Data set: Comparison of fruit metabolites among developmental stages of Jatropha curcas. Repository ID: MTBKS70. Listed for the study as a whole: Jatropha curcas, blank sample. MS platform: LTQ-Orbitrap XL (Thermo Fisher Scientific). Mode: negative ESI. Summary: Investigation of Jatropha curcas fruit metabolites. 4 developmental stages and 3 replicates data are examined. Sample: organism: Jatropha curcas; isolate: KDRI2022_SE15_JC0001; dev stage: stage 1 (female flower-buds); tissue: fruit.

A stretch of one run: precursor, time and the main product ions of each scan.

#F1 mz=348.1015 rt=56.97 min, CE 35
207.046 100
304.011 82

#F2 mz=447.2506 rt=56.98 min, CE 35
279.264 100

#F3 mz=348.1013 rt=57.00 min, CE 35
207.037 100
304.048 92

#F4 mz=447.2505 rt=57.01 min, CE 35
279.237 100
